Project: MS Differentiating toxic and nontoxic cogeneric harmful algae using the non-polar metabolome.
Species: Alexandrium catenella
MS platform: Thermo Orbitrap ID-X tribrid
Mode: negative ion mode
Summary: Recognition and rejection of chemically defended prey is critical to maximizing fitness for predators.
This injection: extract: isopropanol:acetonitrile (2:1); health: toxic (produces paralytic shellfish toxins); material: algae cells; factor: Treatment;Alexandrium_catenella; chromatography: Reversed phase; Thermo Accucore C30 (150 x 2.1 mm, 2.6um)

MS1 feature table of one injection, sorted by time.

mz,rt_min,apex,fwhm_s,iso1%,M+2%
1732.038,3.49,2.8e5,4,114,49
771.546,3.49,2.6e5,5,-,-
822.557,3.49,1.5e5,4,-,-
1537.049,3.49,1.4e5,6,113,-
866.411,3.49,1.3e5,5,-,-
760.482,3.49,1.3e5,4,-,-
1850.891,3.49,1.0e5,6,-,-
772.559,3.49,9.7e4,4,-,-
813.481,3.49,3.9e5,5,57,22
966.668,3.49,2.7e5,5,-,-
1015.530,3.49,2.7e5,6,69,-
1145.682,3.49,2.5e5,3,74,-
724.573,3.49,1.8e5,6,-,-
768.562,3.49,1.7e5,5,-,-
854.600,3.49,1.7e5,3,-,-
777.252,3.49,1.4e5,4,-,-
753.978,3.49,1.3e5,4,-,-
889.616,3.49,1.3e5,4,87,-
191.498,3.49,9.6e4,4,-,-
877.580,3.50,5.0e5,4,-,-
748.514,3.50,4.2e5,5,38,-
809.490,3.50,2.8e5,4,-,-
933.502,3.50,2.7e5,7,71,-
1553.957,3.50,2.3e5,4,66,-
600.466,3.50,2.1e5,4,-,-
763.465,3.50,1.9e5,4,62,-
1653.988,3.50,1.7e5,4,45,-
835.477,3.50,1.3e5,7,-,-
913.513,3.50,1.2e5,4,-,-
1438.985,3.50,1.2e5,3,-,-
848.521,3.51,5.9e5,4,49,-
1513.997,3.51,3.6e5,3,100,-
1505.007,3.51,2.2e5,2,-,-
673.456,3.51,2.2e5,6,50,54
1720.987,3.51,2.0e5,2,-,-
730.475,3.51,1.8e5,4,-,-
1175.714,3.51,1.0e5,5,-,-
195.811,3.52,5.4e5,2,-,-
819.527,3.52,3.7e5,4,71,-
173.436,3.52,2.9e5,3,-,-
1366.977,3.52,2.8e5,3,113,-
1027.566,3.52,2.4e5,3,-,-
891.530,3.52,2.1e5,8,-,-
170.833,3.52,1.7e5,4,-,-
739.500,3.52,1.5e5,5,-,-
967.672,3.52,1.4e5,7,-,-
833.554,3.52,1.3e5,20,-,-
1467.006,3.52,1.1e5,2,-,-
851.564,3.53,3.3e5,4,79,-
878.583,3.53,1.9e5,5,-,-
225.008,3.53,1.7e5,4,-,-
1842.136,3.53,1.5e5,2,107,-
1237.779,3.53,1.5e5,4,94,-
732.482,3.53,1.0e5,6,-,-
587.013,3.54,9.6e4,18,-,-
625.422,3.55,3.5e5,3,25,-
1725.133,3.55,3.5e5,3,94,50
933.539,3.55,2.1e5,6,84,-
666.495,3.55,1.8e5,4,53,-
639.438,3.56,3.0e5,2,-,-
1189.636,3.56,1.2e5,6,-,-
1076.641,3.56,1.0e5,3,-,-
1507.112,3.56,9.5e4,3,-,-
972.604,3.57,4.4e5,6,68,23
894.588,3.57,4.3e5,4,53,32
869.543,3.57,3.3e5,4,53,18
1981.265,3.57,2.5e5,3,100,70
1010.658,3.57,1.4e5,4,79,-
1651.116,3.57,1.3e5,3,86,83
596.489,3.57,9.6e4,4,-,-
1497.098,3.58,1.3e5,3,107,53
1075.640,3.58,9.4e4,6,-,-
951.235,3.59,4.5e5,4,73,47
1634.192,3.59,4.5e5,3,97,49
874.536,3.59,3.9e5,6,57,19
764.545,3.59,9.7e4,4,52,-
766.524,3.60,1.7e5,5,-,-
970.612,3.60,1.0e5,6,-,-
743.487,3.60,5.8e5,6,45,13
842.561,3.60,1.9e5,5,46,-
892.534,3.60,1.6e5,3,-,-
1504.151,3.60,1.0e5,3,97,-
930.632,3.61,3.4e5,5,50,18
1741.137,3.61,1.3e5,3,115,71
804.584,3.63,4.9e5,4,52,14
837.498,3.63,4.1e5,3,43,-
817.514,3.63,3.2e5,4,61,18
905.544,3.63,3.0e5,4,47,20
949.507,3.63,2.4e5,6,55,-
1000.501,3.63,1.9e5,6,-,-
971.554,3.63,1.3e5,5,77,-
1656.177,3.63,9.5e4,3,96,54
1149.735,3.64,6.2e5,4,69,28
910.536,3.64,3.5e5,5,63,-
1633.080,3.64,2.0e5,3,77,-
759.482,3.64,1.8e5,4,-,-
538.350,3.64,1.7e5,2,-,-
551.506,3.64,1.1e5,7,-,-
895.558,3.64,9.5e4,4,-,-
158.975,3.65,5.3e5,2,-,-
786.530,3.65,4.7e5,4,46,22
813.549,3.65,1.1e5,4,-,-
1358.841,3.65,1.1e5,4,-,-
826.533,3.66,3.7e5,4,54,-
777.488,3.66,2.7e5,6,-,-
806.543,3.66,1.9e5,6,58,-
433.263,3.66,1.4e5,4,-,-
922.595,3.66,1.3e5,4,67,-
789.530,3.66,1.1e5,3,-,-
917.545,3.66,1.0e5,4,-,-
539.345,3.66,1.0e5,4,-,-
727.516,3.67,3.8e5,11,50,12
660.461,3.67,3.7e5,5,29,-
696.542,3.67,3.3e5,4,31,-
683.485,3.67,2.1e5,3,31,-
662.500,3.67,1.7e5,4,49,-
949.534,3.67,1.5e5,8,-,-
986.504,3.67,1.2e5,5,-,-
524.433,3.67,1.1e5,3,-,-
723.465,3.68,4.9e5,3,50,-
744.514,3.68,4.5e5,13,-,-
999.498,3.68,3.0e5,6,-,-
850.589,3.68,3.0e5,6,24,-
701.500,3.68,2.2e5,15,-,-
467.422,3.68,1.6e5,5,-,-
702.472,3.68,1.5e5,4,-,-
907.535,3.68,1.2e5,4,-,-
341.145,3.68,1.2e5,11,-,-
722.469,3.68,1.0e5,3,-,-
299.099,3.69,4.6e5,8,-,-
835.569,3.69,4.0e5,4,53,18
293.176,3.69,3.3e5,5,-,-
455.422,3.69,2.7e5,3,29,-
897.589,3.69,2.4e5,3,67,-
795.527,3.69,1.9e5,3,-,-
373.010,3.69,1.9e5,18,-,-
700.492,3.69,1.4e5,4,-,-
226.995,3.69,1.2e5,9,-,-
635.562,3.69,1.1e5,7,-,-
1045.575,3.69,1.1e5,6,-,-
1051.582,3.69,1.1e5,3,-,-
327.233,3.69,9.5e4,24,-,-
1009.589,3.69,9.4e4,4,-,-
1093.303,3.70,3.2e5,3,36,-
770.498,3.70,3.2e5,4,46,-
653.511,3.70,1.7e5,4,43,-
720.448,3.70,1.6e5,4,-,-
821.483,3.70,1.5e5,7,50,95
986.576,3.70,1.1e5,5,-,-
218.989,3.70,1.0e5,14,-,-
273.017,3.70,9.5e4,14,-,-
693.429,3.71,5.5e5,4,40,34
849.585,3.71,4.1e5,6,-,-
582.473,3.71,4.1e5,4,31,-
847.569,3.71,3.4e5,4,52,-
816.563,3.71,3.4e5,2,-,-
815.453,3.71,2.9e5,4,55,-
811.464,3.71,2.9e5,3,-,-
913.497,3.71,2.5e5,4,74,-
562.447,3.71,2.3e5,4,47,-
806.498,3.71,2.1e5,6,42,-
1361.919,3.71,1.9e5,3,82,56
159.975,3.71,1.6e5,5,-,-
845.542,3.71,1.3e5,3,-,-
981.488,3.71,1.2e5,5,70,-
887.562,3.71,1.2e5,3,-,-
716.487,3.71,1.1e5,6,-,-
619.020,3.71,9.8e4,8,-,-
824.482,3.71,9.8e4,5,-,-
746.506,3.72,3.2e5,4,56,-
664.516,3.72,2.9e5,5,43,-
811.498,3.72,2.8e5,4,55,-
958.611,3.72,2.7e5,6,56,-
345.104,3.72,2.3e5,7,-,-
695.526,3.72,2.0e5,4,49,-
608.246,3.72,1.9e5,4,-,-
341.004,3.72,1.7e5,14,-,-
1239.652,3.72,1.5e5,4,72,-
381.337,3.72,1.5e5,3,-,-
778.492,3.72,1.4e5,8,-,-
686.477,3.72,1.3e5,3,-,-
702.503,3.72,1.3e5,14,-,-
204.989,3.72,1.3e5,13,-,-
405.071,3.72,1.2e5,9,-,-
401.005,3.72,9.7e4,13,-,-
842.579,3.72,2.0e5,5,51,-
861.498,3.72,1.4e5,4,-,-
696.451,3.72,1.3e5,3,-,-
192.989,3.72,1.2e5,14,-,-
902.637,3.72,1.0e5,9,67,-
863.600,3.72,9.4e4,3,-,-
1043.561,3.73,2.4e5,4,-,-
933.539,3.73,2.2e5,6,86,-
968.684,3.73,9.6e4,4,-,-
1027.566,3.73,9.6e4,6,-,-
816.519,3.74,4.9e5,4,55,16
867.586,3.74,1.8e5,4,-,-
841.547,3.74,1.4e5,4,72,-
991.604,3.74,1.4e5,3,-,-
963.549,3.74,1.3e5,4,60,-
626.482,3.74,1.1e5,6,-,-
858.468,3.74,1.1e5,2,-,-
616.461,3.74,9.9e4,4,-,-
1009.611,3.75,3.4e5,3,54,-
906.632,3.75,2.5e5,3,60,-
715.500,3.75,1.6e5,4,52,-
903.596,3.75,1.4e5,6,-,-
933.504,3.75,1.0e5,3,70,-
751.421,3.76,5.7e5,3,41,-
811.478,3.76,4.3e5,3,47,-
719.483,3.76,4.0e5,4,64,-
1071.633,3.76,3.8e5,4,69,32
815.532,3.76,3.1e5,4,50,86
1303.999,3.76,2.8e5,3,115,36
748.498,3.76,2.7e5,3,49,-
794.488,3.76,2.6e5,2,41,-
949.567,3.76,2.2e5,3,82,-
887.514,3.76,2.0e5,5,53,-
714.491,3.76,1.9e5,3,-,-
809.498,3.76,1.7e5,4,76,-
1044.564,3.76,1.4e5,6,-,-
231.932,3.76,1.3e5,9,-,-
630.474,3.77,6.3e5,4,43,-
765.516,3.77,3.8e5,4,47,-
1566.093,3.77,3.1e5,3,82,62
635.453,3.77,3.1e5,4,47,-
830.535,3.77,2.3e5,4,46,-
699.465,3.77,1.8e5,2,-,-
670.482,3.77,1.6e5,3,48,-
1031.635,3.77,1.6e5,4,52,-
698.461,3.77,1.1e5,3,-,-
634.505,3.77,9.6e4,3,-,-
609.521,3.78,5.2e5,4,41,-
1097.649,3.78,3.4e5,4,57,29
732.482,3.78,3.0e5,6,47,-
607.567,3.78,1.1e5,6,53,-
794.562,3.79,2.8e5,9,-,-
916.535,3.79,2.2e5,4,44,-
259.002,3.79,1.7e5,3,-,-
647.434,3.79,1.0e5,4,-,-
639.495,3.79,1.0e5,3,50,-
1759.193,3.80,4.9e5,3,103,66
1451.093,3.80,3.4e5,4,112,54
667.469,3.81,1.1e5,3,-,-
1649.208,3.82,1.8e5,5,-,-
1000.501,3.82,9.6e4,6,-,-
719.495,3.83,6.1e5,6,-,-
849.609,3.83,1.7e5,3,-,-
888.552,3.83,1.1e5,4,-,-
1607.171,3.84,1.0e5,5,-,-
784.573,3.84,2.8e5,7,58,30
837.652,3.84,1.3e5,6,-,-
851.624,3.84,1.3e5,6,-,-
538.449,3.84,1.2e5,11,39,-
1594.160,3.84,9.9e4,5,47,-
785.566,3.85,1.8e5,3,-,-
793.559,3.86,5.7e5,10,-,-
879.595,3.86,5.2e5,13,53,-
1544.160,3.86,2.1e5,4,97,49
1519.087,3.86,1.6e5,4,117,-
784.560,3.86,1.5e5,7,-,-
1712.180,3.87,1.8e5,7,95,-
746.543,3.87,1.6e5,4,-,-
593.432,3.87,1.1e5,5,-,-
1505.072,3.88,1.6e5,3,93,63
1670.208,3.88,1.4e5,3,105,72
776.517,3.88,1.4e5,4,52,-
591.416,3.88,1.4e5,4,-,-
808.559,3.89,1.8e5,6,57,26
727.516,3.89,1.0e5,4,-,-
930.632,3.89,9.9e4,3,-,-
749.480,3.90,1.8e5,4,-,-
1772.224,3.90,1.2e5,4,115,73
639.495,3.91,5.1e5,4,33,-
631.334,3.91,4.1e5,4,33,13
1543.085,3.91,3.0e5,3,121,81
926.621,3.91,1.3e5,4,-,-
637.516,3.91,1.2e5,4,-,-
795.518,3.92,2.1e5,3,-,-
1040.615,3.92,1.1e5,2,-,-
770.579,3.93,2.4e5,4,54,-
736.493,3.93,1.7e5,3,-,-
817.514,3.93,1.7e5,4,43,-
664.441,3.93,1.6e5,3,-,-
821.534,3.93,1.4e5,2,61,-
586.328,3.93,1.0e5,6,-,-
750.484,3.93,9.8e4,3,-,-
862.626,3.94,2.8e5,4,44,-
669.450,3.94,2.4e5,8,-,-
1616.132,3.94,2.0e5,3,56,-
796.522,3.94,1.8e5,4,-,-
1615.128,3.94,1.2e5,4,-,-
284.997,3.94,9.5e4,5,-,-
795.527,3.95,5.4e5,5,45,-
1043.561,3.95,3.8e5,5,53,-
793.514,3.95,2.8e5,4,-,-
1560.027,3.95,2.5e5,3,78,45
788.545,3.95,2.0e5,6,56,-
756.563,3.95,2.0e5,3,46,-
671.510,3.95,1.8e5,4,52,-
231.932,3.95,1.5e5,6,-,-
469.402,3.95,1.2e5,3,-,-
798.538,3.95,1.2e5,4,-,-
714.491,3.95,1.1e5,5,-,-
811.478,3.96,6.0e5,4,47,11
687.472,3.96,6.0e5,6,46,33
1123.664,3.96,3.7e5,4,55,35
765.488,3.96,3.7e5,6,51,-
1632.072,3.96,3.4e5,4,103,61
851.508,3.96,2.5e5,3,49,-
969.510,3.96,2.0e5,6,-,-
1013.514,3.96,1.7e5,4,68,-
929.525,3.96,1.7e5,4,42,-
915.457,3.96,1.0e5,4,87,-
1077.599,3.96,2.5e5,4,56,30
996.657,3.96,2.2e5,4,93,42
644.489,3.96,2.1e5,4,51,-
1780.146,3.96,1.9e5,3,98,70
933.575,3.96,1.5e5,4,71,-
999.582,3.96,1.3e5,5,60,-
440.998,3.96,1.1e5,14,-,-
417.000,3.96,1.0e5,5,-,-
1567.092,3.96,1.0e5,3,153,-
1107.318,3.97,1.3e5,4,-,-
1239.971,3.98,3.7e5,3,69,31
1593.078,3.98,1.7e5,3,55,-
977.601,3.98,1.5e5,6,78,-
597.452,3.98,1.2e5,4,50,-
670.453,3.98,1.2e5,9,-,-
786.530,3.98,1.2e5,4,71,-
772.513,3.98,1.2e5,4,-,-
665.511,3.98,1.1e5,3,-,-
951.506,3.98,1.1e5,3,-,-
1592.077,3.98,1.1e5,3,-,-
697.526,3.99,2.4e5,4,42,-
864.546,3.99,1.4e5,4,53,-
784.573,3.99,1.2e5,4,-,-
750.552,3.99,1.2e5,4,-,-
966.668,3.99,1.1e5,8,64,-
581.420,3.99,1.0e5,5,-,-
883.848,4.00,6.2e5,4,55,28
981.487,4.00,5.3e5,4,75,20
486.428,4.00,3.7e5,4,24,-
889.530,4.00,3.2e5,4,54,-
712.492,4.00,2.9e5,4,39,-
811.514,4.00,2.8e5,4,48,34
173.436,4.00,1.3e5,7,-,-
769.547,4.00,1.3e5,4,-,-
1409.959,4.00,1.2e5,3,87,77
770.551,4.00,1.1e5,2,-,-
949.570,4.01,3.0e5,3,67,-
159.975,4.01,2.7e5,6,-,-
917.544,4.01,2.1e5,4,41,-
1035.627,4.01,1.8e5,4,75,-
1001.565,4.01,1.1e5,7,91,-
909.535,4.01,1.1e5,4,77,-
537.426,4.02,5.7e5,4,38,-
691.490,4.02,2.9e5,6,46,-
911.482,4.02,2.3e5,4,70,-
912.582,4.02,2.1e5,5,61,-
937.587,4.02,1.6e5,5,49,-
933.539,4.02,1.2e5,8,-,-
242.987,4.02,1.1e5,33,-,-
1034.525,4.02,1.0e5,3,-,-
433.012,4.02,1.0e5,17,-,-
649.449,4.03,3.7e5,4,50,-
963.603,4.03,2.1e5,13,-,-
699.465,4.03,1.4e5,4,-,-
505.011,4.03,1.4e5,9,-,-
914.598,4.03,1.3e5,3,-,-
839.514,4.03,1.2e5,3,-,-
383.014,4.03,9.8e4,19,-,-
792.286,4.03,9.5e4,3,-,-
1025.254,4.04,4.0e5,4,88,70
889.578,4.04,2.0e5,4,67,-
971.555,4.04,1.7e5,3,-,-
596.489,4.04,1.1e5,7,-,-
403.001,4.04,9.8e4,15,-,-
875.562,4.05,2.3e5,3,-,-
969.524,4.05,1.7e5,7,-,-
972.558,4.05,1.7e5,3,-,-
761.498,4.05,1.0e5,6,-,-
896.626,4.05,9.9e4,3,-,-
1229.700,4.06,1.5e5,4,102,-
1173.762,4.06,1.4e5,4,-,-
910.561,4.06,1.4e5,4,67,-
602.479,4.06,1.2e5,4,-,-
734.498,4.06,1.1e5,4,56,-
816.563,4.07,2.4e5,4,67,-
811.464,4.07,2.2e5,4,-,-
931.583,4.07,1.3e5,3,65,-
561.419,4.07,1.0e5,5,-,-
549.527,4.08,4.3e5,5,49,-
1221.783,4.08,2.0e5,4,75,-
988.710,4.08,9.7e4,4,88,-
431.016,4.08,9.6e4,5,-,-
1041.545,4.08,2.4e5,8,86,-
796.594,4.08,2.2e5,4,58,-
769.538,4.08,1.0e5,3,-,-
1588.037,4.09,5.1e5,3,109,53
